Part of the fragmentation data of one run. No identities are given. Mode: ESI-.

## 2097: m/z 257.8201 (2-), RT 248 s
221.843:100
219.846:47

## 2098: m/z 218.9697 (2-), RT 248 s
160.842:100
174.989:68
201.835:42
129.867:29
198.981:29
199.000:28
202.887:23
178.992:20
190.992:19
170.987:19
184.876:18
201.879:18
127.870:12
166.867:11
175.037:11

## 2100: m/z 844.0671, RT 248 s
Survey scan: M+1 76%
219.034:100
844.066:43
678.094:33
677.950:28
407.884:28
173.822:28
100.881:22

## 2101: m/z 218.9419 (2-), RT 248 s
160.842:100
174.990:62
201.834:41
129.866:29
199.001:26
198.981:24
202.887:22
178.993:18
170.987:17
201.880:17
190.991:15
175.037:12
184.877:12
127.869:11
172.883:10
128.870:9
61.987:8
154.992:8

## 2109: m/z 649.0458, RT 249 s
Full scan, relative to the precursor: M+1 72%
649.046:100
435.023:17
215.229:9
629.035:4
215.204:3
580.050:2
347.013:2
387.024:2
367.018:2
521.018:1
213.014:1
436.031:1
327.004:1
394.920:1
217.130:1
159.913:1
62.081:1
53.962:1
434.963:1

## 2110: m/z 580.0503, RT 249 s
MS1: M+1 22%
580.050:100
367.036:8
491.046:2
559.036:1
301.704:1
560.051:1
511.050:1
545.933:1
561.769:1
125.872:1
347.030:1
449.486:1

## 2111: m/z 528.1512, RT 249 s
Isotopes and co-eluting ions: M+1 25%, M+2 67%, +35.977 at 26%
455.122:100
125.872:61
126.880:32
157.862:14
141.867:11
168.891:8
155.883:6
301.709:5
60.926:5
160.842:4

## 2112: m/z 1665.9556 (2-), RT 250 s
215.619:100
215.592:44
938.169:14
1591.541:14
291.316:12
373.588:12
843.407:12
202.247:11
169.209:11
160.255:10

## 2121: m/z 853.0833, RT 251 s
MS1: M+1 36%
853.088:100
213.016:24
775.784:20
91.024:19
248.053:19
307.031:19
244.952:17
186.859:17

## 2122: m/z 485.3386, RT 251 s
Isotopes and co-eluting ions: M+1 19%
288.293:100
215.982:26
158.846:10
196.038:10
78.958:7
485.339:6
96.960:5
140.011:4

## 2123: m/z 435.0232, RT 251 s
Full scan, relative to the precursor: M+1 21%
435.023:100
327.005:3
415.021:3
347.012:2
367.018:1
152.995:1
395.001:1
374.995:1

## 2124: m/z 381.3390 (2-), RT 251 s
381.338:100
96.959:9
208.075:6
240.065:6
340.986:5
154.053:5
216.463:5
216.426:4
360.996:3
301.703:3
126.880:2
60.919:2
125.872:2
57.287:2
283.215:1
59.678:1
320.996:1
86.785:1
55.081:1

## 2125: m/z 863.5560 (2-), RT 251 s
213.014:100
60.915:70
301.657:68
701.790:27
82.442:26
160.578:25
367.021:24
166.110:24
169.195:23
93.505:22
61.920:22
118.477:22
188.426:21
109.483:21
163.116:21

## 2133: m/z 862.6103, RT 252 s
213.016:100
60.917:83
701.460:66
435.020:59
60.920:53
572.090:43
315.071:41
90.908:40
143.824:36

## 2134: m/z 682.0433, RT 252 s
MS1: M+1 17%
453.034:100
682.043:48
213.015:45
143.010:23
218.185:12
218.211:10
650.053:8
229.010:7
239.012:7
92.995:5
78.953:4
385.033:4
354.346:4
402.736:4
322.252:4

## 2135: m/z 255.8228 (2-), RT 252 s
219.845:100

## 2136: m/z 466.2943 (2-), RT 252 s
269.249:100
162.839:72
215.946:25
125.872:23
215.972:23
393.108:22
60.741:9
301.705:8
160.842:7
164.836:7
78.958:6
196.038:6
146.938:6
126.881:5
190.928:5
101.603:5
429.862:5
290.540:4
90.025:4
160.264:4
173.927:4
60.245:4

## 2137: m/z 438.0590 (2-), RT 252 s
160.842:100
215.950:26
438.061:25
78.958:7
60.738:6
140.011:3

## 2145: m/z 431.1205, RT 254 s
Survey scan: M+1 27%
231.075:100
199.037:60
173.058:39
431.119:29
411.003:8
126.880:8
171.056:6
143.050:6
390.995:4
231.011:3

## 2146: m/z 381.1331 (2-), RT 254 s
381.135:100
216.448:14
96.959:14
154.053:13
208.075:12
340.987:12
240.065:11
301.712:5
360.994:5
320.996:4
60.692:4
216.481:4
126.880:3
60.063:3
373.717:3
164.237:3
356.733:3
393.645:3
150.009:3
216.418:3
175.771:3
109.403:3

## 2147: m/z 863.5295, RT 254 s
710.398:100
213.015:90
60.922:61
710.528:45
381.985:33
60.926:33
435.017:31
121.856:30

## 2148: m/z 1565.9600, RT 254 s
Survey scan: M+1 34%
301.710:100
708.940:97
286.057:55
122.823:54
666.964:52
294.189:49
117.263:47

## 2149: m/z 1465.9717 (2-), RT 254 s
708.988:100
409.999:34
367.201:30
715.543:29
749.993:28
139.236:27
125.909:25

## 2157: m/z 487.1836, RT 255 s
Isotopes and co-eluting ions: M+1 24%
259.107:100
160.842:84
73.040:74
487.184:58
215.813:28
158.845:7
173.058:6
85.040:6
289.297:3

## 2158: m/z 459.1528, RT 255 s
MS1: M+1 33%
245.091:100
459.156:27
219.132:7

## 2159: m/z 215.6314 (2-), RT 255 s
125.872:100
157.863:28
126.880:9
194.988:4
170.870:3

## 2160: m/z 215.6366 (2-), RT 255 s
125.872:100
157.863:27
126.880:8
194.987:5
170.871:4

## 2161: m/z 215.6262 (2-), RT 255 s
125.872:100
157.863:27
126.880:7
194.988:4
170.871:4

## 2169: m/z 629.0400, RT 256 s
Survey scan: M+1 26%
629.039:100
215.116:23
60.916:3
162.838:2
485.438:2
540.050:2
569.118:1
215.095:1
203.058:1

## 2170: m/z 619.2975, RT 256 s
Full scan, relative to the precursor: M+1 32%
619.296:100
351.174:58
78.958:53
267.117:16
285.124:7
160.843:6
225.948:6
162.838:6
198.124:5
205.159:5
476.551:5
137.894:5
176.928:5

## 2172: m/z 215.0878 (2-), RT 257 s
125.872:100
157.862:25
194.988:12
126.881:8
182.860:7
219.146:6
166.992:6
170.870:5
122.893:5
128.995:4

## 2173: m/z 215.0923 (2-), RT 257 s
125.872:100
157.862:28
194.988:10
166.992:7
182.859:7
126.880:6
219.132:5
170.870:4
122.893:3

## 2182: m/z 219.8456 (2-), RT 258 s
219.845:100
160.842:8
201.835:3
129.866:2
202.887:2
215.637:1
184.876:1
201.879:1
166.866:1

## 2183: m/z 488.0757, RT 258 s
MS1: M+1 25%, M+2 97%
160.842:100
488.076:21
73.040:4
259.107:4
217.062:3
125.872:3

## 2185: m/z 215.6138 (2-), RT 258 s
125.872:100
157.863:26
126.880:8
194.987:5
170.871:5

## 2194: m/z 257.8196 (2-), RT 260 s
221.842:100
219.845:48

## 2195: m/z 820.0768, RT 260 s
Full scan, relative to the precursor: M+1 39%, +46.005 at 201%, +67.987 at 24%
820.080:100
60.918:39
60.921:17
423.875:17
158.820:16
210.159:15
489.835:15
417.008:15

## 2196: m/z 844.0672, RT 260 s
219.049:100
682.699:34
380.958:33
534.922:32
341.314:31

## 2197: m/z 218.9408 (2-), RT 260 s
160.842:100
174.990:43
201.834:33
198.999:20
129.867:20
198.983:18
178.993:16
170.987:15
127.869:13
201.879:12
184.876:11
190.992:10
132.990:9
175.037:8
202.887:8
128.870:8
61.987:6

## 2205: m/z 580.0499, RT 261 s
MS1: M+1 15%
580.050:100
367.036:9
560.041:3
559.041:2
60.919:1
491.040:1
160.843:1
347.028:1
235.908:1
267.999:1
501.724:1
540.044:1
151.175:1

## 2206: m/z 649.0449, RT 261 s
649.046:100
435.023:24
219.135:6
213.014:3
629.045:3
580.050:3
347.013:2
311.329:2
329.782:1
92.983:1
463.546:1
500.999:1
91.949:1
81.948:1

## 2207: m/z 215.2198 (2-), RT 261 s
125.872:100
157.863:24
194.987:8
126.880:7
166.992:5
182.859:5
170.871:4

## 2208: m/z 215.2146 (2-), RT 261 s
125.872:100
157.863:26
194.987:7
126.880:7
166.992:6
182.859:4
122.893:4
170.870:3

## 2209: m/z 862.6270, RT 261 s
213.014:100
60.914:66
490.702:33
701.851:33
513.723:29
348.145:28
131.964:26

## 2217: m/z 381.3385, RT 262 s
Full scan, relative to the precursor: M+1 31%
381.338:100
208.075:4
240.066:3
96.959:3
340.982:3
154.053:2
360.995:2
60.918:2
125.872:1
321.002:1
272.754:1
122.974:1
171.149:1

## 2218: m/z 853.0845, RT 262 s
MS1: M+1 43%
853.090:100
219.113:84
187.000:23
819.792:22
202.006:22
411.359:21
377.790:21
435.847:19

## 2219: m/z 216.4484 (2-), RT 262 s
125.872:100
157.862:27
172.993:17
145.026:7
126.881:6
170.871:4
61.987:3
197.003:3

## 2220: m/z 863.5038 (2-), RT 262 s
219.096:100
213.014:56
60.565:47
66.026:30
126.078:29
169.342:27
74.982:26
131.704:26
70.552:25
63.029:23
164.982:22
108.424:21

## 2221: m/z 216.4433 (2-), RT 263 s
125.872:100
157.862:29
172.993:18
145.026:9
126.881:7
170.870:4
61.987:3
219.104:3

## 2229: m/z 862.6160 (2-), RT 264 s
218.193:100
213.015:53
60.594:33
177.396:21
137.117:20
225.026:19
243.461:19
162.560:18
63.093:18
225.515:17
327.737:17
98.650:17
228.680:17
231.211:17
192.162:17
66.470:16
91.661:15
111.930:15
198.807:15

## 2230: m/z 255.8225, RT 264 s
219.845:100

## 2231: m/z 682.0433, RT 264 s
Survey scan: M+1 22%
453.034:100
682.043:54
213.014:34
215.991:27
143.011:23
650.054:12
215.965:8
301.702:7
239.012:7
229.010:5
92.995:5
680.490:4
452.037:3
383.034:3

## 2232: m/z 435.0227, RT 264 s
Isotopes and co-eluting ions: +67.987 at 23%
435.023:100
327.006:3
415.014:2
347.012:2
60.918:2
395.002:2
344.157:1
51.009:1
328.986:1
354.981:1
374.994:1

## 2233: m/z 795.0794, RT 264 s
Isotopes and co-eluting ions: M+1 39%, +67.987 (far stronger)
795.078:100
60.915:58
701.565:35
412.827:30
344.246:28

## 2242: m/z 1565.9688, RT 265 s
216.383:100
1405.997:14
766.119:12
462.825:11

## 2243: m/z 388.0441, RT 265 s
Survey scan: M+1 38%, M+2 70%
160.842:100
388.044:35

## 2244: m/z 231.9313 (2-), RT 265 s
127.869:100
175.942:69
99.925:66
215.962:55
187.942:43
115.920:36
116.928:34
143.951:28
142.944:26
181.897:26
159.859:25
186.935:25
100.933:24
129.935:22
144.923:19
160.045:14
134.047:14
204.884:14
84.938:13
60.739:12
159.042:12
218.923:11

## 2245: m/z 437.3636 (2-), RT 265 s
437.364:100
160.841:32
215.942:23
215.969:14
419.355:9
376.983:8
60.739:8
377.342:6
162.838:5
416.983:5
381.337:5
318.507:4
293.004:4
300.644:4
103.967:4
77.969:3
151.068:3
122.985:3
63.059:3
74.707:3

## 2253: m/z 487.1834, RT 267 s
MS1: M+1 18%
259.107:100
73.040:75
487.183:74
215.812:31
160.842:17
173.058:10
85.040:8
426.989:4

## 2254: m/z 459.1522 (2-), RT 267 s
245.091:100
459.152:27
219.052:4

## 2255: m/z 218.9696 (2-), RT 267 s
160.841:100
174.990:62
129.867:35
201.835:32
198.999:25
198.982:25
178.992:17
170.987:15
202.887:14
190.991:14
175.037:14
184.876:13
127.870:11
201.879:11
132.990:10
128.870:10
60.596:8

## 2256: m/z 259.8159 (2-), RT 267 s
221.842:100
223.839:65
217.639:7
259.818:4

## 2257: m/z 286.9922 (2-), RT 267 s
286.992:100
266.984:23
217.629:13
246.998:8
236.995:5
60.618:4
59.024:4
216.989:4
290.759:3
238.993:3
226.993:2
305.003:2
220.982:2
60.013:2
151.969:2
94.975:2
60.614:2
61.614:2

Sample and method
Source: Danio rerio
MS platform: Thermo Q Exactive HF-X Orbitrap
Sample: method: reversed phase C18, positive/negative switching, lipidomics; material: muscle; genotype: tango2 mutant; time: 4 weeks; chromatography: Reversed phase; ACQUITY UPLC BEH C18 (100 x 2.1mm,1.7um)
Data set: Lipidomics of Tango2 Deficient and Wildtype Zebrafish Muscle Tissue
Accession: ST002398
